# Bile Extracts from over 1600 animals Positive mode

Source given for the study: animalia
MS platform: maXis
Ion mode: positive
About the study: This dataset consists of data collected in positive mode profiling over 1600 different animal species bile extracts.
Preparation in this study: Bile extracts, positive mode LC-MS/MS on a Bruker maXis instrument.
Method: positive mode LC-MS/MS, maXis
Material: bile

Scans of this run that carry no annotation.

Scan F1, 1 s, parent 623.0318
290.926=638
331.949=1071
351.960=871
393.970=2258
413.980=1591
415.970=1271
455.987=2183
457.982=711
475.992=2346
477.989=4205
540.005=10000
541.006=1271
558.017=3492
623.034=9567

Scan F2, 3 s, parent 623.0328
289.941=837
331.951=1099
351.959=997
393.968=2131
413.976=1448
415.970=1295
455.987=2005
457.983=730
475.994=2434
477.987=4207
540.005=10000
541.011=1067
558.014=3131
623.031=9633

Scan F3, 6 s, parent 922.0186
550.803=550
789.983=1544
922.014=10000

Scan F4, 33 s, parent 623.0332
289.937=714
331.954=1524
351.963=960
393.972=1854
413.976=1821
415.973=1349
455.990=2137
457.984=721
475.993=2474
477.988=3967
540.007=10000
541.007=1507
558.016=3978
623.031=8802

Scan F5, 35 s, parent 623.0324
269.937=796
289.942=1041
331.949=1375
351.962=1129
393.968=2094
413.977=1255
415.968=1419
455.987=1878
475.993=2498
477.986=3912
540.008=10000
541.006=932
558.017=3205
623.033=8920

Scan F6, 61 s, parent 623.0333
289.943=802
331.953=1190
351.956=1058
353.957=648
393.968=2367
413.975=1502
415.970=1528
455.987=2089
475.994=2411
477.990=4202
540.007=10000
541.010=1762
558.015=3781
623.032=9031

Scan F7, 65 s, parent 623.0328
289.944=827
331.954=1355
351.956=748
393.971=2564
413.976=1557
415.972=1439
455.988=2049
457.984=745
475.992=2494
477.988=4048
540.006=10000
541.005=1141
558.017=3233
623.031=8977

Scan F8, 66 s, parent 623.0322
289.943=682
331.952=1131
351.963=1102
393.968=2617
413.979=1578
415.975=1387
455.988=1930
457.981=685
475.991=2530
477.989=4202
540.007=10000
541.012=1223
558.019=3898
623.032=8819

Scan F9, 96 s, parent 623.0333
331.951=1119
351.957=914
353.955=735
393.970=2639
413.976=1364
415.972=1369
455.988=2265
457.979=603
475.994=2330
477.990=4157
540.007=10000
541.009=971
558.018=3160
623.034=9306

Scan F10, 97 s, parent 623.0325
289.941=745
331.955=1215
351.960=862
393.971=2474
413.978=1584
415.973=1559
455.989=2288
457.985=775
475.995=2820
477.988=3810
540.006=10000
541.006=1248
558.016=3785
623.031=9099

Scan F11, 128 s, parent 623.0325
289.945=957
331.954=1390
351.956=788
393.971=2048
413.977=1309
415.973=1421
455.986=2121
457.981=652
475.995=2442
477.991=4342
540.005=10000
541.007=1009
558.017=3692
623.032=8815

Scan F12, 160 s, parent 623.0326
289.943=715
331.952=788
351.960=1163
393.969=2275
413.973=1350
415.971=1465
455.986=1848
475.995=2058
477.990=3980
540.005=9558
541.009=1107
558.016=3445
559.023=566
623.033=10000

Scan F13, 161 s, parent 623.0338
289.945=652
331.950=1010
351.962=954
393.969=2119
413.977=1891
415.974=1365
455.991=1867
457.982=638
475.992=2015
477.990=3605
540.007=10000
541.008=1377
558.017=3116
623.031=8316

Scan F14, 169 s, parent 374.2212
158.122=303
172.088=1475
184.084=419
195.114=306
200.084=765
202.054=379
210.105=398
210.139=367
214.099=529
216.079=743
243.086=10000
244.082=355
284.100=321
357.108=334

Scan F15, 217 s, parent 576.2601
120.079=972
130.023=588
136.075=1184
201.121=776
203.132=580
225.075=721
246.102=1043
314.163=604
327.081=573
341.206=588
402.198=667
480.183=627
538.199=573
576.260=10000

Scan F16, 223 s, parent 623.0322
269.940=713
331.954=1420
351.960=1109
353.953=711
393.970=2404
413.980=1637
415.972=1514
455.988=2129
475.992=2372
477.990=4121
540.007=9920
541.010=1323
558.017=3736
623.034=10000

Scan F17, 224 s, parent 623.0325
289.942=1000
331.954=1310
351.960=944
353.956=673
393.973=2473
413.976=1480
415.970=1581
455.988=2209
475.994=2222
477.989=4011
540.006=10000
541.010=1179
558.018=3172
623.032=8676

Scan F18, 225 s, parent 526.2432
126.021=1735
154.087=1680
159.113=718
163.111=734
208.065=4712
218.045=1935
236.059=10000
237.062=945
257.186=873
333.218=774
347.201=1476
349.207=1033
351.228=834
367.231=850

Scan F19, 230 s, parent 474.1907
139.020=1670
145.061=7456
166.123=6270
167.106=1582
182.101=1582
183.079=1807
199.077=1720
206.117=1699
207.083=4666
211.073=3066
224.109=5688
225.090=1736
225.115=1770
252.104=10000

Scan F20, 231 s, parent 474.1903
126.024=1877
129.061=2133
145.061=6733
162.019=2673
166.122=10000
167.104=1917
207.083=3965
208.064=2141
209.133=2434
211.074=3494
224.107=4197
225.098=3037
252.104=7124
345.140=2109

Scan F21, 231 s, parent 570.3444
104.107=896
129.097=911
147.998=676
184.042=1180
184.073=10000
207.135=782
302.231=853
338.205=732
373.197=754
412.155=704
412.217=647
498.223=1316
534.222=989
570.336=818

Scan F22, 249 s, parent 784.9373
208.062=2128
337.251=2527
413.264=908
431.273=1066
462.266=9590
463.272=3447
480.277=1825
498.286=2441
516.295=3752
517.300=1423
520.268=1595
538.281=10000
539.285=2959
540.283=1194

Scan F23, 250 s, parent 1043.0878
462.267=3704
463.269=1002
480.277=1521
498.289=2273
499.292=721
516.299=7168
517.301=2056
520.271=826
538.281=10000
539.283=3306
540.280=1154
1031.598=2035
1032.596=1282
1033.596=646

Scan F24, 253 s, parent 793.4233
208.064=3250
337.251=3855
338.251=864
462.268=10000
463.266=3147
464.269=1216
480.280=1026
498.285=2279
500.214=1619
516.296=2837
517.304=771
518.233=1038
538.284=1653
560.269=787

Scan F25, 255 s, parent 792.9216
208.063=2754
337.250=1870
338.257=837
462.265=10000
463.271=2588
464.267=731
480.275=1216
498.288=1714
499.288=674
500.217=1471
516.301=1722
518.226=860
538.281=1738
560.266=649

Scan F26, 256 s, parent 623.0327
289.941=699
331.953=1221
351.960=968
393.969=2323
413.978=1617
415.973=1539
455.988=2185
457.984=841
475.995=2449
477.989=3916
540.006=10000
541.010=1328
558.016=3128
623.032=8708

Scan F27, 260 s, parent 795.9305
208.063=3108
337.253=3098
338.256=1230
462.264=10000
463.269=3374
464.267=1257
480.279=1237
498.287=1650
500.214=1378
516.304=2554
520.268=1022
538.283=4377
539.289=1350
560.263=2832

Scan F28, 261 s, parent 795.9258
208.062=3667
337.251=3293
462.265=10000
463.272=3320
464.270=1061
480.275=1323
498.282=1403
500.207=1035
516.290=1818
520.267=1206
538.213=1091
538.282=5190
539.287=2065
560.264=2603

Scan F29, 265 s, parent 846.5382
208.062=4031
209.067=273
337.252=3972
338.257=1086
462.265=10000
463.271=2996
464.262=773
480.276=698
481.278=280
498.290=1122
499.290=386
516.298=1136
517.304=456
520.264=326

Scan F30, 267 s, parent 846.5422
126.022=365
148.005=331
208.064=4045
209.062=424
213.160=323
337.253=5161
338.257=974
355.271=409
462.265=10000
463.268=3164
464.268=1194
480.271=1254
498.290=1145
516.300=1273

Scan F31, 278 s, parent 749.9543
201.164=211
208.063=246
339.266=381
464.281=10000
465.284=3093
466.283=1018
482.292=1180
483.297=326
500.305=208

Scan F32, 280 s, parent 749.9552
201.163=216
208.063=262
339.266=353
460.249=223
464.281=10000
465.284=3076
466.284=881
482.291=1155
483.297=413

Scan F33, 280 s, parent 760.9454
208.062=683
460.250=680
462.270=631
464.282=10000
465.284=2852
466.281=878
482.295=1243
486.262=2347
487.267=767
504.276=2477
505.282=833
522.283=5127
523.290=1500
524.289=558

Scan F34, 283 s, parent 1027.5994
208.065=2769
335.238=1500
460.251=6289
461.255=1791
462.268=1035
464.282=10000
465.285=1726
478.259=2744
482.290=1191
496.277=2301
504.277=873
522.283=3503
523.291=1432
530.253=2039

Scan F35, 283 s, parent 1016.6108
462.266=5220
463.267=1335
464.281=10000
465.288=2996
480.276=1702
482.291=5132
483.298=1831
496.268=1016
498.286=3350
500.298=1979
516.299=9253
517.305=2510
522.284=5581
523.289=1003

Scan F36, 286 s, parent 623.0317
289.945=823
331.952=1394
351.960=853
393.970=2318
413.975=1523
415.972=1313
455.988=2139
457.980=703
475.990=2391
477.988=3495
540.007=10000
541.009=929
558.017=3775
623.033=8418

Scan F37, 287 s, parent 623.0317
331.954=1377
351.961=1316
353.957=930
393.971=2445
413.976=1427
415.974=1743
455.989=2500
457.985=827
475.995=2791
477.987=4235
540.007=10000
541.009=1058
558.017=3708
623.031=9574

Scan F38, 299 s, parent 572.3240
126.022=4839
161.133=3259
175.146=3535
201.160=4668
215.180=4854
236.058=3259
252.055=10000
351.265=3413
500.281=5649
502.298=4800
504.317=3928
518.296=5815
520.307=4832
536.307=9790

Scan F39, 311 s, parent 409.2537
121.101=832
130.081=603
149.130=688
165.127=818
191.183=1040
209.191=603
249.119=624
255.199=861
269.134=739
285.120=768
295.144=753
345.234=631
407.238=1951
409.258=10000

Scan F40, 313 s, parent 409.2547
169.054=206
191.182=246
197.136=249
232.118=302
253.195=219
254.197=244
269.132=1324
283.144=254
309.166=214
337.257=214
407.149=304
407.239=867
407.285=204
409.254=10000

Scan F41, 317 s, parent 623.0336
287.947=629
331.953=1010
351.964=819
393.967=2227
413.976=1749
415.971=1522
455.989=1700
457.983=749
475.995=2806
477.990=4243
540.007=10000
541.005=969
558.018=3465
623.033=9262

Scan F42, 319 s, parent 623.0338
289.950=700
331.950=1311
351.955=870
393.970=2664
413.974=1505
415.972=1596
455.990=1767
457.984=817
475.991=2653
477.989=4599
540.005=10000
541.010=1050
558.019=3633
623.036=9182

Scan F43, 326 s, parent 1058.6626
383.327=363
441.330=2754
442.337=1099
459.345=1215
460.340=334
462.263=473
504.311=895
505.316=421
506.328=10000
507.332=3281
508.332=783
524.336=881
525.341=298
539.293=424

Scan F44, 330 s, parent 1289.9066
445.179=306
445.291=10000
446.293=3035
447.299=438
867.599=1162
868.602=696
869.602=206

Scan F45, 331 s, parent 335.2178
96.089=5986
105.054=7249
111.017=5749
151.082=6298
152.150=6298
162.103=10000
167.044=7481
195.108=7481
199.158=5591
227.145=9608
247.048=8740
251.122=8586
295.256=5906
333.199=5434

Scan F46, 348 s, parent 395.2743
95.081=493
132.076=487
135.097=506
147.117=660
157.094=628
197.144=519
203.134=526
255.222=769
308.289=481
333.230=493
347.057=474
380.328=538
393.259=4238
395.274=10000

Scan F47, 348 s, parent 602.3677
122.059=2839
134.058=805
140.070=2118
152.068=1941
170.081=1090
188.093=10000
189.096=1050
206.100=1566
217.030=2581
220.037=4719
500.312=1830
518.328=4697
519.327=1597
520.317=983

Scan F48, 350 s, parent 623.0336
289.940=782
331.946=1347
351.957=863
393.970=2155
413.974=1796
415.969=1588
455.987=2014
457.984=805
475.993=2287
477.989=5055
540.005=10000
541.011=1158
558.018=3195
623.031=8966

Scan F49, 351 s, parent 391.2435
114.012=420
116.075=531
121.097=430
133.102=647
184.074=632
245.231=591
249.124=364
249.154=425
255.209=384
357.152=349
389.227=597
391.241=10000

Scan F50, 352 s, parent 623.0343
290.929=719
331.946=1354
351.964=1071
393.972=2564
413.974=1595
415.974=1386
455.986=2015
457.978=861
475.996=2153
477.987=3816
540.007=9275
541.004=774
558.018=3176
623.031=10000

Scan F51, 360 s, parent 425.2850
109.093=302
144.103=483
157.041=253
187.148=201
203.182=294
265.252=209
335.188=250
336.192=352
351.135=220
353.171=316
353.206=382
367.278=261
393.251=211
425.285=10000

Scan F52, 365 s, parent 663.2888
98.983=782
155.011=2264
173.020=695
211.032=947
229.048=701
234.972=1512
291.003=844
309.005=678
337.272=10000
338.273=2440
339.281=808
343.226=1246
365.208=1959
367.222=947

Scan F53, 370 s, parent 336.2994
112.084=181
124.050=202
126.066=1263
139.075=1652
140.081=220
153.073=129
158.020=140
266.281=475
267.285=167
276.282=178
308.295=446
309.298=170
334.294=182
336.296=10000

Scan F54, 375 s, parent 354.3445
111.084=133
115.041=122
121.103=153
145.100=154
147.082=192
176.160=120
184.077=133
264.270=260
307.314=1102
308.316=167
336.333=2207
337.340=916
338.347=138
354.346=10000

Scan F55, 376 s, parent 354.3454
120.043=391
121.098=293
135.114=501
168.002=313
184.077=305
195.180=285
201.159=313
217.198=297
264.269=330
268.300=391
336.339=2345
337.178=297
337.338=696
354.347=10000

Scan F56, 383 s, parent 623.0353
289.942=1062
331.954=1705
351.965=1131
393.965=3168
413.978=1984
415.977=1752
455.985=2243
457.985=955
475.996=2269
477.990=5526
540.004=10000
541.008=1639
558.016=3215
623.033=8820

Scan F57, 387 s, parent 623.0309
289.943=853
331.951=1533
333.946=970
351.956=1020
393.966=2881
413.963=1568
415.972=1687
455.985=2533
475.991=2109
477.988=3714
540.004=10000
541.010=1626
558.012=3375
623.033=9206

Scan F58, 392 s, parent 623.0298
287.944=728
331.952=1445
353.959=755
393.972=2402
413.974=1419
415.968=1551
455.986=2514
457.986=810
475.991=1954
477.991=3646
540.009=8842
541.010=1143
558.014=3466
623.031=10000

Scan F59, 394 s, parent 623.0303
331.959=1164
351.961=935
393.967=2867
413.974=1214
415.972=1611
455.989=1554
457.985=769
475.992=2496
477.988=3512
478.986=804
540.007=10000
541.012=1426
558.018=3617
623.032=9786

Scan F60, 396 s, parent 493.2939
98.976=801
104.104=1428
125.000=667
138.016=614
155.008=988
172.120=787
184.072=10000
200.119=634
258.085=600
324.329=781
339.282=614
355.320=1902
429.270=727
478.342=1194

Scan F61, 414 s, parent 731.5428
184.072=10000
185.076=542
377.163=264
377.266=9814
378.272=1866
379.214=244
379.267=274

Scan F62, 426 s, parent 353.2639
95.087=528
107.089=515
121.102=515
124.998=607
149.017=620
167.025=457
184.073=3726
191.110=437
217.187=476
264.251=874
331.218=2407
351.260=509
351.298=776
353.261=10000

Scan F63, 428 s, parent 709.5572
184.073=578
185.075=216
353.264=10000
354.268=2097
377.260=351
379.281=7354
380.282=2007
381.286=296

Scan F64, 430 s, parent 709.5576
184.073=682
349.213=258
353.264=10000
354.269=1956
355.271=337
377.269=276
379.278=7666
380.286=1661
381.289=238

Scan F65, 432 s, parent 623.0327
289.947=668
331.949=1219
351.954=788
393.964=2263
413.975=1511
415.972=1226
455.982=1649
475.993=2180
477.986=3449
478.986=588
540.006=9017
541.004=1067
558.016=2899
623.031=10000

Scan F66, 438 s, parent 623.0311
289.943=961
331.953=1488
351.951=833
352.943=817
393.975=1641
413.974=1555
415.972=926
455.984=2158
475.994=2721
477.987=2929
540.005=10000
541.011=936
558.015=2807
623.033=8325

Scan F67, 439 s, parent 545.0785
167.040=974
167.059=884
339.200=660
341.307=784
418.989=599
420.991=2117
421.964=901
422.009=868
422.998=756
461.264=801
487.278=862
488.267=577
492.057=532
545.077=10000

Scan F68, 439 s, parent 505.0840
147.067=351
149.042=706
167.055=5195
168.059=483
400.980=3015
401.983=900
402.969=2245
403.955=660
404.963=480
418.907=436
418.993=10000
419.995=3892
420.987=2177
421.986=701

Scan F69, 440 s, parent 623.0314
289.941=1196
331.949=1715
351.949=1345
393.971=2480
413.973=2086
415.971=1152
455.988=1951
457.981=755
475.999=1778
477.988=4808
540.005=10000
541.001=1454
558.012=3531
623.031=9926

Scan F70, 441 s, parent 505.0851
149.045=1453
167.054=4436
168.053=1261
169.054=627
299.057=539
344.967=500
379.286=453
400.983=2825
401.952=461
401.988=762
402.970=1488
418.995=10000
419.993=2371
420.987=2598

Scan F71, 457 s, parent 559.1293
223.064=356
225.055=269
226.045=149
227.039=182
285.009=156
287.008=138
300.061=195
301.057=260
302.063=123
355.070=160
356.065=123
357.067=242
358.065=162
559.130=10000

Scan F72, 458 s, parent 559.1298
223.062=378
224.066=155
225.045=453
226.045=242
227.044=224
285.012=162
285.996=190
287.000=249
299.061=203
301.055=358
302.059=172
357.064=426
358.072=172
559.130=10000

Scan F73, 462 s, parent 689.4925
159.115=324
184.070=714
327.237=486
328.223=346
335.246=608
353.227=1141
377.245=493
378.231=387
381.291=563
409.254=1108
686.562=324
687.412=398
687.479=688
689.494=10000

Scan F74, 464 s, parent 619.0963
331.953=1373
351.958=730
393.966=1732
395.964=736
413.976=1603
415.972=1956
455.989=2136
457.990=712
475.998=2423
477.988=3848
540.004=9248
541.014=718
558.017=2893
619.099=10000

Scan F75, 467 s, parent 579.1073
149.045=2698
167.053=10000
168.056=2194
184.073=1838
239.097=2688
299.062=2075
300.061=1200
359.027=2230
418.988=2302
419.982=1493
420.986=1092
475.004=1565
476.012=1138
492.994=1097

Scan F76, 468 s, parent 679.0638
167.057=566
200.948=436
251.119=611
359.242=414
363.176=445
363.256=1006
536.881=476
536.971=732
537.969=535
623.359=517
626.059=432
677.436=422
677.491=638
679.068=10000

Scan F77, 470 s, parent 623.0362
291.935=959
331.954=1155
351.956=1230
393.970=2731
415.953=1327
455.985=1820
475.995=2166
477.987=3857
540.006=10000
541.008=1089
558.016=3308
620.099=1600
621.095=2641
623.033=8442

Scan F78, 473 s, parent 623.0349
125.989=872
331.950=1316
373.968=899
393.969=2765
413.971=2005
415.968=1941
455.984=1572
475.991=3391
477.990=3846
539.922=953
540.003=10000
541.007=1176
558.014=2839
623.033=9588

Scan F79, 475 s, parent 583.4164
162.995=1256
181.013=904
184.074=581
199.018=3188
217.022=1014
397.364=1053
407.292=786
407.327=1388
407.383=9238
408.345=781
408.394=2563
449.387=900
581.374=454
583.417=10000

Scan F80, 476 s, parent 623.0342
125.992=1261
331.952=1818
351.961=1269
393.972=2972
413.976=1999
415.972=1504
455.989=2952
475.985=2522
477.991=3825
540.004=9569
541.008=1403
558.017=3540
621.096=1018
623.030=10000

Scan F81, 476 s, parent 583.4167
162.998=897
181.015=546
199.021=4163
200.023=591
217.032=2159
218.040=244
407.383=10000
408.387=2566
409.392=409
449.392=483
583.415=9971

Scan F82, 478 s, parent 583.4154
163.000=1669
181.006=966
199.021=4524
201.027=461
217.030=1979
218.030=372
225.040=313
282.288=306
407.267=884
407.384=10000
408.381=2634
449.370=287
537.282=309
583.409=8413

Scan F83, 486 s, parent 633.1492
199.022=123
223.064=173
225.048=121
285.006=130
287.004=171
299.061=142
300.067=151
301.057=212
355.065=143
356.064=184
357.064=306
358.063=160
361.021=143
633.149=10000

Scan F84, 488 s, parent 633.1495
223.065=298
224.059=174
225.034=228
225.066=159
286.015=160
299.068=175
300.050=163
301.056=304
355.080=180
356.077=197
357.069=454
358.069=208
361.022=174
633.149=10000

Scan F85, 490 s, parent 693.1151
301.132=324
309.163=582
409.191=497
409.257=988
410.242=330
413.225=368
413.271=516
421.990=346
476.976=403
633.140=371
690.479=321
691.453=503
691.520=1456
693.115=10000

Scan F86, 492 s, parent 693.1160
167.056=190
184.073=294
225.044=229
309.174=193
409.226=283
409.253=417
413.273=333
420.997=183
480.964=202
689.492=192
691.401=237
691.449=447
691.516=1107
693.117=10000

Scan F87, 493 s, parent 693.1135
184.071=147
217.075=199
239.084=147
309.171=148
346.976=153
353.218=235
361.039=174
409.252=652
410.252=194
420.999=169
689.496=240
690.502=176
691.516=1205
693.115=10000

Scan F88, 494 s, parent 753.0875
146.977=959
184.063=1000
301.135=972
413.189=1235
413.267=10000
414.268=2808
415.270=347
441.244=344
551.497=631
570.523=443
573.459=544
697.453=366
697.496=382
753.082=2720

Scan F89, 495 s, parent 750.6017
184.073=1665
287.133=222
301.140=514
360.317=278
413.158=286
413.264=10000
414.270=2360
415.270=361
454.290=200

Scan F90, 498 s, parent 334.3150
124.086=596
136.094=302
156.137=170
195.178=180
218.867=241
268.261=175
334.318=10000

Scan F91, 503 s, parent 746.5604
95.059=447
135.117=425
167.050=502
184.074=10000
200.946=538
223.060=493
341.303=493
451.359=434
464.280=782
605.550=3440
606.478=465
606.544=1328
608.979=443
609.009=457
